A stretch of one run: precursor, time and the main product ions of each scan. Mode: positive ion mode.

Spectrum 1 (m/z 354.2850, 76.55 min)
(103.0522,1000)
(175.0589,721)
(336.3478,66)
(337.1917,320)

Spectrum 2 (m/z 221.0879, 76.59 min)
(90.9525,31)
(102.9526,54)
(104.9682,119)
(116.9682,87)
(118.9838,1000)
(132.9995,54)
(136.9944,24)
(161.0307,464)
(179.0414,183)
(221.0877,671)

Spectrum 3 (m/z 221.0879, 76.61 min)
(119.0305,43)
(123.0978,59)
(137.1310,53)
(160.9879,346)
(161.9313,45)
(163.1482,115)
(164.0149,42)
(165.0926,138)
(175.1138,129)
(177.1412,41)
(179.1583,106)
(193.1397,102)
(203.1281,1000)
(204.0568,118)

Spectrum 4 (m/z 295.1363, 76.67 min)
(123.1053,83)
(137.1263,59)
(149.1786,87)
(177.1692,56)
(221.1737,58)
(235.2076,151)
(237.0476,929)
(238.0840,59)
(249.2013,92)
(252.2538,47)
(253.1627,99)
(259.2719,172)
(277.1702,1000)
(278.0069,109)

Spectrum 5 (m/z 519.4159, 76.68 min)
(389.3463,86)
(420.4524,126)
(443.4070,84)
(445.4636,63)
(459.5132,113)
(461.3760,192)
(462.5558,77)
(473.5003,136)
(474.3681,109)
(483.4880,133)
(500.6902,108)
(501.4377,1000)
(502.3736,206)
(503.1643,102)

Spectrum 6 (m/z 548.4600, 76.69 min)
(95.0862,22)
(97.0652,35)
(99.0452,26)
(100.1123,1000)
(101.1157,158)
(109.1009,37)
(123.0799,35)
(294.7652,22)
(305.1395,33)
(306.1401,21)
(477.2309,21)
(520.2928,24)

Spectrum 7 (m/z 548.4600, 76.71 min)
(305.2028,121)
(306.1772,136)
(418.2344,182)
(448.4167,357)
(449.3522,674)
(475.4872,179)
(488.4042,152)
(490.3495,97)
(503.4600,173)
(512.4587,150)
(513.3727,201)
(529.6963,84)
(530.4585,1000)
(531.3922,642)

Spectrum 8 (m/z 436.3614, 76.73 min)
(100.1004,688)
(322.9671,48)
(324.0934,25)
(324.9081,45)
(337.2713,36)
(376.0996,38)
(378.3854,26)
(390.4539,52)
(391.2841,1000)
(400.2805,26)
(401.2862,23)
(417.3602,30)
(418.3210,206)
(419.3344,80)

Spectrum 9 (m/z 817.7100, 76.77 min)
(184.0349,1000)
(185.0502,178)
(186.0710,56)
(632.6956,24)
(687.4574,26)
(757.8531,54)
(758.8097,26)
(781.8427,24)
(782.6755,21)
(787.0282,25)
(798.8165,66)
(799.8229,438)
(800.7675,111)

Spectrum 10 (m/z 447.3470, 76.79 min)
(85.1158,182)
(99.1009,149)
(141.1141,692)
(148.9961,55)
(289.0629,1000)
(289.6945,36)
(307.2082,338)

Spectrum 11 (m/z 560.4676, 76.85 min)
(183.1173,69)
(443.2861,114)
(447.3402,69)
(460.7036,96)
(461.3592,990)
(462.0469,78)
(500.4176,197)
(502.3044,141)
(515.2770,117)
(524.4265,76)
(525.4135,85)
(542.4615,1000)
(543.3781,364)
(551.2593,150)

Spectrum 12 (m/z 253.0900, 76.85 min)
(100.1124,89)
(108.9268,951)
(109.1014,45)
(116.9682,85)
(123.0806,41)
(126.9373,154)
(132.9631,258)
(149.1325,36)
(150.9737,69)
(168.9842,1000)
(195.0361,62)
(211.0311,171)
(211.1539,36)
(235.1446,38)

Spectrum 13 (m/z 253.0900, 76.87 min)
(111.1411,24)
(125.0570,28)
(139.1094,27)
(151.0793,47)
(168.9856,66)
(189.1937,26)
(193.0570,155)
(195.0315,149)
(195.9977,31)
(197.2279,51)
(211.0428,1000)
(217.1895,105)
(235.2128,633)
(236.2639,40)

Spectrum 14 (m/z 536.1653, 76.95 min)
(100.1122,98)
(149.0449,576)
(167.0555,137)
(221.0842,113)
(223.0636,92)
(281.0513,731)
(299.0619,1000)
(326.9657,60)
(341.0181,80)
(344.9764,257)
(359.0287,137)
(415.0367,392)
(417.8575,98)
(476.8713,63)

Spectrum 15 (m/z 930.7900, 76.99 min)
(576.5510,179)
(594.7316,104)
(603.6218,136)
(631.6179,971)
(658.5292,122)
(716.5576,100)
(813.9891,109)
(845.1429,107)
(870.8923,146)
(882.8523,107)
(895.1593,116)
(899.0156,139)
(912.9243,1000)
(913.9462,632)

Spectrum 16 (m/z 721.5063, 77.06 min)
(100.1125,129)
(133.8690,38)
(178.9088,40)
(184.0732,1000)
(185.0767,102)
(197.8685,40)
(233.0527,49)
(243.3047,41)
(307.7761,44)
(392.2283,35)
(442.1739,42)
(476.0701,39)
(611.6281,43)
(665.9714,42)

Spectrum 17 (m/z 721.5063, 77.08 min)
(184.2151,120)
(385.4036,78)
(533.5081,138)
(591.5760,172)
(661.6077,490)
(663.5590,177)
(664.7042,80)
(676.8503,90)
(677.7799,96)
(686.7396,100)
(689.4388,89)
(702.8331,198)
(703.6772,1000)
(704.6627,212)

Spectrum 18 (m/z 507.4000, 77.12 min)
(225.0642,34)
(307.2683,27)
(419.3472,25)
(447.3068,121)
(448.4195,66)
(449.4425,84)
(450.2217,34)
(461.4475,154)
(462.3620,1000)
(463.3763,32)
(471.5312,63)
(488.5415,49)
(489.4567,606)
(490.4995,97)

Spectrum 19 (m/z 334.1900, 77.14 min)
(97.0649,821)
(99.0444,790)
(100.1103,285)
(101.0595,618)
(113.0591,602)
(115.0751,416)
(116.0211,366)
(123.0807,794)
(178.9823,385)
(279.7249,323)
(316.1905,1000)
(316.2270,882)
(329.8859,302)

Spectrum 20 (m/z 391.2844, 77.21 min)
(113.0544,327)
(148.9622,1000)
(166.9532,236)
(260.9952,208)
(279.0955,989)
(279.9417,20)
(373.2889,124)

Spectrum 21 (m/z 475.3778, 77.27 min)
(141.1057,146)
(155.0345,101)
(169.1438,122)
(289.0959,237)
(302.9102,175)
(307.2149,132)
(317.1454,143)
(321.1285,96)
(363.1866,149)
(415.3227,117)
(417.2463,90)
(419.2269,1000)
(457.3880,570)
(458.3649,150)

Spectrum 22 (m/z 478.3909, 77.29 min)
(418.3631,47)
(419.4791,23)
(420.2493,35)
(432.1408,35)
(433.3451,1000)
(460.3581,202)
(461.2949,113)

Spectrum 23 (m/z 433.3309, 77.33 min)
(85.1088,340)
(127.0699,536)
(141.0817,615)
(148.9932,201)
(275.0784,1000)
(289.1213,990)
(293.1157,268)
(307.1699,210)
(319.0632,71)
(320.9375,469)
(322.9028,335)
(414.4987,46)
(415.3777,227)
(416.3904,74)

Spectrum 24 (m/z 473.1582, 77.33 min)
(100.1123,32)
(103.0755,91)
(109.1002,20)
(116.9682,185)
(167.1532,22)
(195.0360,1000)
(209.0772,21)
(237.0830,412)
(267.1204,38)
(361.1564,69)
(417.2191,114)

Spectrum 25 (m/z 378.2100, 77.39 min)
(99.0252,148)
(101.1261,79)
(113.0435,63)
(123.1203,63)
(139.0759,76)
(141.1778,73)
(157.0091,76)
(318.3454,157)
(332.2161,72)
(342.3759,86)
(343.2222,135)
(359.4158,200)
(360.3125,1000)
(361.3493,433)

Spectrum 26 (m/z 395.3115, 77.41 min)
(95.1222,77)
(123.0452,77)
(151.1019,121)
(165.1213,95)
(235.2020,77)
(307.3104,51)
(317.3578,51)
(321.2958,56)
(335.2629,174)
(337.3174,94)
(349.3873,71)
(359.3253,226)
(377.3052,1000)
(378.2641,176)

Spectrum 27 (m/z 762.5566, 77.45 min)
(100.1123,1000)
(184.0733,718)
(185.0771,26)
(495.2663,85)
(551.3279,152)
(607.3915,109)
(663.4549,30)

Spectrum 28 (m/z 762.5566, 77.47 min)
(183.9446,138)
(607.4097,80)
(663.4664,1000)
(664.1033,30)
(744.7585,50)
(745.7299,43)

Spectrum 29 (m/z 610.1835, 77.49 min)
(100.1123,128)
(149.0449,438)
(167.0556,117)
(221.0842,513)
(239.0949,250)
(266.9993,146)
(281.0512,343)
(283.2632,112)
(285.0098,1000)
(299.0620,430)
(344.9767,171)
(355.0699,945)
(400.9843,240)
(418.9955,139)

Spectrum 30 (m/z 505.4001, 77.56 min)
(278.2411,61)
(371.1664,55)
(406.2978,92)
(417.3259,124)
(431.3302,142)
(445.4427,135)
(447.3354,214)
(459.4230,147)
(469.4602,58)
(486.8791,54)
(487.5505,1000)
(488.3349,303)
(489.0115,60)
(496.9349,117)

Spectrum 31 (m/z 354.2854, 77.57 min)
(103.0786,1000)
(175.0690,716)
(336.3925,71)
(337.2435,318)

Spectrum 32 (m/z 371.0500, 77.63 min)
(128.9874,280)
(147.0358,232)
(194.9288,209)
(241.0807,264)
(259.1120,947)
(294.9972,117)
(310.3830,89)
(311.1562,146)
(313.1337,68)
(328.9473,1000)
(352.3152,147)
(353.2065,520)
(354.2455,190)
(355.0663,723)

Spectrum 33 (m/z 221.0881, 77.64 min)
(90.9526,13)
(102.9525,28)
(104.9682,64)
(116.9682,46)
(118.9838,582)
(132.9994,38)
(136.9945,14)
(161.0307,430)
(179.0414,133)
(221.0880,1000)

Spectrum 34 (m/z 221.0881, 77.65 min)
(121.1173,35)
(133.1104,31)
(149.1740,28)
(151.0918,75)
(159.1660,56)
(161.0833,317)
(163.1701,103)
(165.1860,132)
(175.1117,175)
(177.1915,76)
(179.0610,121)
(193.0966,85)
(203.1750,1000)
(204.0915,99)

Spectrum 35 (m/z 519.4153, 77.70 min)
(281.1239,83)
(420.3829,144)
(425.2326,49)
(443.2945,51)
(459.3575,221)
(461.4344,199)
(473.6537,84)
(474.3874,58)
(477.4247,59)
(483.5100,135)
(500.5653,68)
(501.5351,1000)
(502.4498,147)
(503.3552,149)

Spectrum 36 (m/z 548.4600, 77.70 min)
(97.0648,33)
(100.1123,1000)
(101.1154,155)
(102.9465,25)
(123.1108,24)
(123.1167,29)
(223.8525,29)
(250.0448,22)
(305.1409,30)
(306.1399,46)
(362.4181,27)
(378.3262,25)
(437.9894,25)
(448.4694,26)

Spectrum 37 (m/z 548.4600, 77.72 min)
(181.0929,44)
(305.0927,74)
(306.1104,97)
(418.2990,131)
(448.3758,137)
(449.3512,456)
(474.5568,67)
(475.4021,160)
(488.4935,122)
(490.2271,83)
(512.4768,58)
(513.4196,90)
(530.3862,1000)
(531.4356,332)

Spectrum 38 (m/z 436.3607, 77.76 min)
(100.1278,696)
(306.2717,27)
(323.0393,34)
(324.1186,42)
(325.0269,68)
(337.2621,40)
(376.4151,65)
(378.4032,29)
(390.3402,40)
(391.2908,1000)
(391.9826,52)
(401.3028,30)
(418.3525,275)
(419.3660,147)

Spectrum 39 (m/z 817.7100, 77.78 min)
(183.9861,1000)
(184.9914,156)
(186.1405,42)
(632.6014,23)
(687.5497,39)
(757.7156,62)
(759.8300,26)
(782.0706,21)
(799.0540,68)
(799.7939,430)
(800.7086,66)

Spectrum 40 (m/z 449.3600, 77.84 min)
(85.1049,282)
(99.0681,232)
(100.1019,163)
(141.0661,851)
(142.1132,586)
(143.0724,151)
(289.1955,537)
(290.2331,1000)
(291.1792,902)
(308.2379,289)
(309.2178,393)
(389.2602,157)
(391.4106,174)
(431.4033,835)

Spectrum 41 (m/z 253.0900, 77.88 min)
(123.1092,47)
(151.1132,40)
(168.9883,80)
(175.1412,40)
(181.0530,26)
(189.1667,28)
(193.1163,160)
(195.0026,286)
(207.2192,52)
(210.1693,26)
(211.0361,1000)
(217.2189,124)
(225.2551,34)
(235.1729,640)

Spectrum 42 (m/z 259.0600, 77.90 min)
(146.9963,96)
(156.9781,81)
(171.0233,114)
(175.0474,87)
(185.1076,118)
(189.1615,135)
(199.1841,261)
(203.0764,117)
(211.2023,80)
(217.0385,579)
(227.2145,97)
(241.2164,1000)
(242.2111,342)
(249.2345,86)

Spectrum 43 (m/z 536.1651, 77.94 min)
(100.1122,95)
(149.0450,551)
(167.0554,133)
(221.0844,114)
(223.0635,103)
(239.0948,56)
(281.0514,749)
(299.0621,1000)
(341.0182,99)
(344.9766,230)
(359.0289,155)
(415.0371,435)
(417.8578,98)
(476.8708,85)

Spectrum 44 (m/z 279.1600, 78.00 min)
(123.1287,42)
(148.9478,239)
(167.0062,85)
(205.0389,1000)
(219.2558,52)
(221.1300,68)
(222.1883,27)
(223.2232,48)
(233.2280,62)
(237.1294,75)
(243.2220,125)
(251.2310,65)
(261.1979,575)
(262.1295,44)

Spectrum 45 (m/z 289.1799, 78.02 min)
(107.1369,154)
(113.9843,66)
(135.0817,56)
(205.0093,85)
(227.2292,121)
(228.1788,200)
(229.0657,537)
(230.0820,109)
(231.1146,87)
(233.2031,64)
(247.1761,55)
(261.2691,66)
(271.1369,1000)
(272.1542,199)

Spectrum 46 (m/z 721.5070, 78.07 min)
(100.1123,54)
(134.1765,39)
(184.0733,1000)
(185.0769,133)
(264.9311,35)
(291.2398,43)
(296.2222,35)
(361.2429,41)
(432.7074,43)
(472.2766,42)
(589.2289,46)
(611.5885,49)
(651.3527,42)
(654.5740,54)

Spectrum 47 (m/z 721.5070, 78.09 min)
(184.0750,425)
(533.4225,255)
(591.4926,182)
(595.4186,228)
(633.6792,212)
(645.2749,216)
(661.4998,767)
(662.8146,167)
(663.5586,166)
(676.8739,206)
(685.7112,198)
(702.7045,317)
(703.5914,1000)
(704.4403,279)

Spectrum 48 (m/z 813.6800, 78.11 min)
(183.9876,1000)
(628.5956,91)
(753.7026,38)
(754.7311,31)
(777.9360,23)
(778.7369,23)
(795.6893,448)
(796.8390,48)

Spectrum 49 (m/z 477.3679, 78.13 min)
(137.1643,41)
(151.0894,45)
(225.1845,44)
(255.1690,74)
(365.2964,48)
(403.3115,139)
(415.4724,42)
(417.3497,85)
(419.4646,132)
(421.2292,91)
(441.4261,118)
(449.3915,47)
(459.4059,1000)
(460.2906,309)

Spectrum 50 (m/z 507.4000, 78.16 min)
(123.1418,26)
(377.3446,41)
(419.3477,34)
(431.3664,29)
(447.4174,120)
(448.3799,97)
(449.3434,71)
(450.0015,81)
(461.3608,170)
(462.3870,1000)
(471.4026,118)
(472.3486,31)
(489.3935,789)
(490.4416,107)

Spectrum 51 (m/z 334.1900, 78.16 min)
(96.8824,161)
(97.0644,443)
(99.0442,586)
(101.0592,325)
(102.0213,202)
(113.0595,312)
(115.0753,232)
(123.0805,267)
(129.0011,204)
(172.8535,187)
(206.2221,203)
(316.1912,1000)
(316.2260,311)

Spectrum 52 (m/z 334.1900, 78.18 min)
(99.0180,342)
(101.0792,485)
(113.0817,535)
(115.0676,339)
(123.1001,222)
(141.0948,259)
(155.1011,260)
(167.1107,348)
(169.1086,341)
(171.0796,563)
(274.2284,336)
(299.2831,336)
(316.2709,1000)
(317.1598,912)

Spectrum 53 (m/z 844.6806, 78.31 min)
(183.9933,1000)
(184.9413,53)
(573.5551,38)
(599.7245,34)
(659.7335,50)
(674.6980,26)
(698.5980,28)
(784.8601,68)
(786.5630,36)
(800.8481,27)
(808.7922,41)
(809.7344,36)
(826.8976,441)
(827.8220,156)

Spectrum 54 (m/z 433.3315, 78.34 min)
(85.1088,293)
(99.0762,182)
(127.0866,576)
(141.0670,658)
(149.0087,185)
(210.9165,63)
(275.0782,1000)
(289.0769,952)
(293.1689,299)
(307.1830,263)
(320.9217,460)
(322.9207,359)
(415.3529,250)
(416.2931,78)

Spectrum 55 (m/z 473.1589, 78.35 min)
(100.1118,39)
(103.0756,108)
(104.8760,20)
(116.9683,151)
(123.0809,29)
(167.1534,24)
(195.0361,1000)
(237.0831,372)
(341.1540,25)
(361.1559,94)
(417.2194,132)

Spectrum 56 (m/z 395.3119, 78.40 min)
(109.1243,77)
(123.1536,81)
(137.1212,62)
(151.1180,121)
(165.2154,67)
(179.2184,68)
(193.2246,78)
(209.1401,92)
(335.2222,220)
(337.3670,99)
(349.4161,83)
(359.3648,251)
(377.3314,1000)
(378.2996,124)

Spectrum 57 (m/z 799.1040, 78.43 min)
(184.0509,276)
(429.2581,224)
(525.6061,135)
(553.7949,169)
(668.2643,113)
(669.4836,107)
(738.9427,155)
(739.6559,702)
(740.7175,481)
(741.7936,212)
(755.7455,129)
(763.5248,176)
(780.7858,752)
(781.7251,1000)

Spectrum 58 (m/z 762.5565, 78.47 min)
(100.1123,1000)
(124.9998,20)
(184.0733,817)
(185.0771,25)
(495.2661,84)
(551.3282,135)
(607.3910,111)
(663.4570,24)

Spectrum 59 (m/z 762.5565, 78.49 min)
(184.0286,156)
(607.5029,71)
(663.4788,1000)
(664.4061,25)
(702.6259,21)
(744.8083,61)
(745.6638,25)

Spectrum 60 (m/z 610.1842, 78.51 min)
(100.1122,110)
(149.0449,437)
(167.0554,107)
(221.0844,495)
(239.0948,282)
(266.9994,123)
(281.0515,333)
(283.2634,147)
(285.0098,1000)
(299.0620,438)
(344.9764,156)
(355.0700,960)
(400.9846,258)
(418.9952,162)

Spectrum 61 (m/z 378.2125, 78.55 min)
(97.1226,199)
(100.0571,245)
(109.0355,120)
(113.0946,142)
(114.9979,125)
(141.1592,154)
(248.1705,163)
(318.2140,263)
(320.1273,149)
(333.2982,149)
(336.2672,133)
(343.1445,214)
(360.2734,1000)
(361.2030,597)

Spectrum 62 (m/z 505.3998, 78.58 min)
(393.2553,100)
(417.2081,98)
(427.4149,78)
(445.4443,159)
(447.4155,212)
(459.5525,142)
(460.4171,101)
(463.3838,92)
(469.4398,105)
(487.5529,1000)
(488.5322,163)
(489.3979,77)
(490.1046,73)
(497.4665,127)

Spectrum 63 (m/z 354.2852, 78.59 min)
(103.0730,1000)
(175.0677,666)
(336.4102,68)
(337.2426,299)

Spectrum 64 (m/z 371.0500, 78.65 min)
(128.9615,259)
(146.9522,186)
(195.0090,238)
(241.0528,232)
(259.1149,884)
(268.1729,105)
(294.9769,169)
(311.0115,91)
(325.3059,58)
(328.9671,1000)
(352.2268,166)
(353.1508,438)
(354.2511,95)
(355.0820,700)

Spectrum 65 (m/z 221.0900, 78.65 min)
(90.9524,8)
(102.9526,13)
(104.9682,36)
(116.9681,23)
(118.9838,337)
(132.9995,23)
(136.9946,8)
(160.9265,9)
(161.0307,294)
(179.0413,89)
(221.0881,1000)

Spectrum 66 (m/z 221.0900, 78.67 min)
(109.0967,49)
(122.9509,69)
(151.0640,83)
(161.0583,335)
(163.0872,149)
(164.1060,67)
(165.1187,133)
(175.1504,132)
(177.1481,51)
(178.1032,50)
(179.0511,215)
(193.1571,70)
(203.1050,1000)
(204.0219,76)

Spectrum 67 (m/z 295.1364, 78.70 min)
(123.1223,80)
(149.1740,62)
(179.1521,38)
(207.1055,39)
(231.2239,45)
(235.2124,116)
(237.0999,1000)
(249.2530,36)
(253.2570,61)
(259.2398,78)
(267.2962,39)
(276.3352,36)
(277.1771,737)
(278.1920,71)

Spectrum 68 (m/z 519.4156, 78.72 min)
(387.2554,67)
(419.4337,95)
(420.3978,59)
(443.3042,70)
(445.3288,73)
(459.3109,126)
(460.3383,86)
(461.3515,255)
(474.4190,85)
(483.5763,71)
(500.7914,132)
(501.4473,1000)
(502.4109,217)
(503.2556,84)

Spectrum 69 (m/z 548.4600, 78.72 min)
(97.0656,27)
(97.1015,36)
(100.1123,1000)
(101.0888,29)
(101.1158,158)
(300.7904,28)
(362.3478,31)
(499.1562,28)

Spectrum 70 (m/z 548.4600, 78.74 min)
(306.1671,168)
(418.3612,105)
(448.4714,212)
(449.4678,517)
(475.4798,240)
(488.4662,246)
(490.1814,233)
(491.2923,95)
(512.3860,105)
(513.4169,125)
(529.6847,97)
(530.4799,1000)
(531.4265,655)
(540.0128,113)

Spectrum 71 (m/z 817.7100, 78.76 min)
(184.0199,1000)
(185.0597,137)
(186.0615,59)
(675.5942,25)
(743.5927,32)
(757.8822,54)
(758.6215,21)
(759.7565,44)
(771.6707,29)
(775.3961,21)
(781.8240,65)
(798.8905,77)
(799.7683,410)
(800.8838,51)

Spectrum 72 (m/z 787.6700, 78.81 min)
(184.0085,1000)
(185.0119,20)
(646.6584,24)
(699.6454,38)
(725.9277,36)
(727.8052,85)
(728.6353,20)
(729.5812,61)
(730.6667,22)
(751.8943,27)
(757.4270,21)
(769.7198,429)
(770.8864,96)

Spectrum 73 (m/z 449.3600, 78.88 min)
(99.1022,181)
(141.1101,730)
(142.1104,575)
(143.0873,156)
(289.1311,341)
(290.1705,1000)
(291.1650,813)
(308.1902,246)
(309.2756,348)
(389.3361,145)
(391.2515,104)
(431.4397,684)
(432.3254,134)
(433.2419,100)

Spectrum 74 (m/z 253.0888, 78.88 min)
(90.9163,32)
(95.0859,44)
(100.1123,71)
(108.9267,1000)
(109.1013,50)
(116.9682,146)
(123.1170,34)
(126.9373,121)
(132.9631,239)
(150.9739,41)
(168.9842,470)
(195.0363,48)
(211.0310,71)
(211.1523,36)

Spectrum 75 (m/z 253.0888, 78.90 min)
(59.0518,82)
(123.0661,33)
(137.1107,26)
(151.1609,45)
(168.9781,45)
(177.0644,26)
(193.0110,143)
(195.0515,193)
(197.1251,38)
(207.1505,48)
(210.9641,1000)
(217.1988,122)
(235.1395,572)
(236.0495,26)

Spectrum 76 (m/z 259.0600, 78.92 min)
(147.1142,63)
(150.0087,61)
(151.1058,84)
(181.0515,66)
(197.0620,66)
(199.1777,494)
(203.1776,248)
(217.1569,363)
(226.2784,67)
(227.2598,64)
(231.1566,127)
(241.1764,1000)
(242.1984,414)
(245.1049,61)

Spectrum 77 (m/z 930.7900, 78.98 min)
(594.4700,237)
(603.6010,267)
(631.7133,352)
(643.2238,132)
(646.5515,117)
(648.4554,138)
(815.7827,114)
(817.6864,105)
(852.7672,111)
(870.7906,394)
(896.0721,212)
(899.6866,99)
(912.9436,1000)
(913.8781,190)

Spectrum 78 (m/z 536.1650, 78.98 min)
(100.1123,81)
(149.0450,583)
(167.0554,133)
(221.0842,125)
(223.0636,99)
(281.0514,783)
(299.0620,1000)
(326.9657,72)
(341.0181,97)
(344.9766,273)
(359.0289,154)
(415.0368,378)
(417.8573,114)
(476.8708,73)

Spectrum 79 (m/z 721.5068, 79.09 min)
(90.9772,31)
(100.1122,78)
(107.0828,32)
(123.1162,32)
(133.0181,35)
(184.0732,1000)
(185.0777,159)
(246.7773,28)
(320.9706,32)
(359.6607,29)
(375.1510,39)
(380.4013,33)
(502.7645,33)
(613.6180,36)

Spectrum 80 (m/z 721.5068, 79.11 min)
(184.0484,551)
(184.9072,98)
(385.3158,103)
(591.4077,113)
(623.6932,139)
(647.5289,118)
(661.6029,423)
(663.6287,167)
(665.6350,131)
(676.6353,129)
(677.5466,89)
(685.9695,135)
(703.4329,1000)
(704.6252,210)

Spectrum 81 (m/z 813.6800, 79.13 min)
(183.9802,1000)
(628.6277,103)
(753.7114,39)
(754.5735,32)
(795.7489,351)
(796.6768,28)

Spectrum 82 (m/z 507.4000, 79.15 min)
(419.3159,49)
(433.2801,31)
(445.4012,38)
(447.3022,140)
(448.5027,122)
(449.8261,184)
(460.7151,46)
(461.5528,152)
(462.3691,1000)
(463.2505,51)
(465.4505,34)
(471.4804,99)
(489.4155,766)
(490.4042,91)

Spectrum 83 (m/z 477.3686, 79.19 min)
(255.1626,54)
(269.2415,47)
(389.4466,68)
(403.2874,112)
(417.3549,161)
(419.3914,226)
(420.4909,43)
(421.2645,81)
(431.4790,55)
(441.4776,121)
(459.4300,1000)
(460.2975,241)
(461.1899,47)
(468.5485,68)

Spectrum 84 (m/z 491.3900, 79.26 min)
(379.2365,87)
(391.3045,88)
(392.3246,171)
(403.2048,166)
(417.2769,87)
(431.4095,280)
(433.2872,258)
(435.2367,205)
(446.3333,117)
(447.3747,106)
(455.3112,197)
(472.3945,91)
(473.3674,1000)
(474.4438,226)

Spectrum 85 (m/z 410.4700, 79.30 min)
(123.1036,75)
(164.1067,70)
(216.9433,494)
(280.2216,92)
(311.2190,67)
(350.2839,235)
(351.0706,79)
(352.3430,65)
(368.2931,64)
(369.1300,124)
(374.2988,92)
(375.2785,123)
(392.2305,1000)
(393.3040,554)

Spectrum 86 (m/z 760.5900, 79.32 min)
(184.0109,1000)
(281.0418,134)
(282.0999,96)
(283.1021,82)
(429.2150,46)
(430.0923,33)
(431.1027,77)
(503.0724,83)
(504.1710,78)
(505.1588,249)
(619.7388,58)
(700.6755,51)
(742.6594,239)
(743.6768,102)

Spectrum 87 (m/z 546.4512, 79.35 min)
(447.3277,1000)
(448.3181,21)
(490.5303,25)
(528.6760,149)
(529.5059,160)

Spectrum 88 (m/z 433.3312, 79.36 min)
(85.1018,314)
(99.1157,133)
(127.0313,599)
(141.0532,657)
(148.9520,177)
(275.0765,1000)
(289.0659,899)
(293.1099,266)
(307.1492,224)
(318.9525,61)
(320.8823,484)
(322.8660,361)
(415.3382,210)
(416.2857,73)

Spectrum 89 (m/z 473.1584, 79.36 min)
(100.1122,37)
(103.0755,86)
(109.1020,20)
(116.9682,163)
(123.0418,31)
(195.0360,1000)
(237.0831,377)
(267.1202,37)
(296.9433,21)
(309.9172,21)
(361.1569,103)
(417.2190,154)

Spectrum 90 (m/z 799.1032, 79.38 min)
(100.1121,106)
(146.9822,127)
(184.0734,1000)
(185.0775,105)
(200.1731,44)
(244.9071,47)
(266.1048,52)
(314.9264,71)
(384.1087,51)
(411.4139,47)
(427.0715,47)
(429.0662,265)
(739.5587,83)
(740.5560,50)

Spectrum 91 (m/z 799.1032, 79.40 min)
(184.1116,266)
(429.1050,201)
(553.4888,144)
(605.2072,161)
(613.4840,131)
(627.5599,134)
(738.6926,179)
(739.6464,1000)
(740.7130,363)
(755.2130,157)
(756.6876,164)
(763.3068,172)
(780.8638,729)
(781.7571,847)

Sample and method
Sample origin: Mus musculus
MS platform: LTQ Orbitrap Velos
Preparation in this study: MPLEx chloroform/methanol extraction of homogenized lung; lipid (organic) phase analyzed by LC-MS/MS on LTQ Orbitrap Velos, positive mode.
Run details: method: lipidomics LC-MS/MS positive mode, LTQ Orbitrap Velos; time: 4 days; material: lung
Study: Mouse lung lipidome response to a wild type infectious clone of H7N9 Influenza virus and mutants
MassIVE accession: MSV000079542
